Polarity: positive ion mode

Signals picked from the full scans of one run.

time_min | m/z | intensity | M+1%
17.88 | 213.887 | 4.0e1 | -
17.88 | 171.988 | 1.1e2 | -
17.88 | 253.839 | 4.6e1 | -
17.88 | 127.965 | 3.5e1 | -
17.89 | 289.854 | 1.0e2 | -
17.89 | 338.870 | 5.3e1 | -
17.89 | 279.858 | 4.7e1 | -
17.89 | 176.965 | 4.1e1 | -
17.89 | 109.019 | 3.7e1 | -
17.90 | 307.870 | 8.0e1 | -
17.90 | 326.874 | 6.9e1 | -
17.90 | 270.882 | 6.5e1 | -
17.90 | 126.962 | 4.8e1 | -
17.90 | 309.869 | 3.8e1 | -
17.90 | 338.881 | 3.3e1 | -
17.91 | 275.879 | 9.5e1 | -
17.91 | 247.940 | 6.0e1 | -
17.91 | 309.874 | 3.9e1 | -
17.91 | 488.715 | 3.5e1 | -
17.92 | 190.979 | 1.2e2 | -
17.92 | 305.873 | 1.0e2 | -
17.92 | 112.959 | 6.3e1 | -
17.92 | 102.014 | 5.7e1 | -
17.92 | 406.772 | 4.5e1 | -
17.92 | 314.879 | 4.1e1 | -
17.92 | 373.769 | 3.3e1 | -
17.93 | 303.879 | 1.5e2 | -
17.93 | 156.969 | 9.1e1 | -
17.93 | 277.859 | 8.0e1 | -
17.93 | 512.806 | 3.8e1 | -
17.93 | 375.786 | 3.4e1 | -
17.93 | 137.962 | 3.4e1 | -
17.94 | 169.977 | 1.2e2 | -
17.94 | 304.881 | 1.1e2 | -
17.94 | 312.888 | 5.3e1 | -
17.94 | 199.988 | 5.2e1 | -
17.94 | 521.696 | 3.6e1 | -
17.94 | 114.966 | 1.3e2 | -
17.94 | 171.991 | 1.2e2 | -
17.94 | 254.856 | 1.1e2 | -
17.94 | 275.887 | 9.6e1 | -
17.94 | 138.994 | 5.9e1 | -
17.94 | 155.987 | 5.4e1 | -
17.94 | 371.785 | 4.4e1 | -
17.95 | 194.976 | 5.0e1 | -
17.95 | 262.861 | 4.9e1 | -
17.95 | 165.981 | 4.4e1 | -
17.96 | 139.963 | 1.3e2 | -
17.96 | 147.968 | 9.4e1 | -
17.97 | 408.781 | 1.3e2 | -
17.97 | 293.863 | 4.4e1 | -
17.97 | 143.042 | 3.4e1 | -
17.98 | 256.853 | 6.4e1 | -
17.98 | 155.993 | 5.9e1 | -
17.98 | 298.882 | 4.4e1 | -
17.98 | 140.957 | 4.4e1 | -
17.98 | 597.641 | 4.3e1 | -
17.98 | 109.959 | 4.0e1 | -
17.99 | 305.880 | 5.8e1 | -
17.99 | 296.862 | 5.6e1 | -
17.99 | 129.955 | 5.0e1 | -
18.00 | 145.931 | 5.5e1 | -
18.00 | 176.970 | 5.3e1 | -
18.01 | 276.891 | 6.1e1 | -
18.02 | 271.879 | 5.4e1 | -
18.02 | 112.961 | 5.2e1 | -
18.02 | 256.887 | 5.0e1 | -
18.02 | 180.990 | 3.5e1 | -
18.03 | 363.783 | 1.4e2 | -
18.03 | 318.787 | 5.8e1 | -
18.04 | 275.884 | 9.3e1 | -
18.04 | 263.864 | 6.4e1 | -
18.05 | 142.961 | 1.3e2 | -
18.05 | 481.712 | 3.8e1 | -
18.05 | 247.939 | 5.0e1 | -
18.05 | 270.885 | 4.7e1 | -
18.05 | 509.717 | 3.8e1 | -
18.05 | 125.962 | 3.7e1 | -
18.06 | 140.953 | 4.4e1 | -
18.07 | 126.966 | 3.7e1 | -
18.08 | 260.873 | 4.2e1 | -
18.09 | 156.968 | 4.9e1 | -
18.10 | 143.960 | 7.1e1 | -
18.11 | 115.965 | 6.6e1 | -
18.12 | 263.861 | 4.6e1 | -
18.16 | 140.955 | 3.6e1 | -
18.16 | 276.888 | 3.4e1 | -
18.24 | 111.969 | 6.3e1 | -
18.26 | 263.860 | 3.8e1 | -
18.30 | 114.964 | 5.5e1 | -
18.32 | 115.963 | 3.3e1 | -
18.36 | 117.933 | 4.3e1 | -
18.43 | 246.861 | 5.7e1 | -
18.43 | 111.967 | 4.0e1 | -
18.48 | 145.927 | 4.2e1 | -
18.51 | 159.964 | 3.8e1 | -
18.54 | 149.952 | 3.2e1 | -
18.54 | 182.975 | 3.3e1 | -
18.63 | 158.003 | 3.7e1 | -
18.64 | 142.961 | 4.2e1 | -
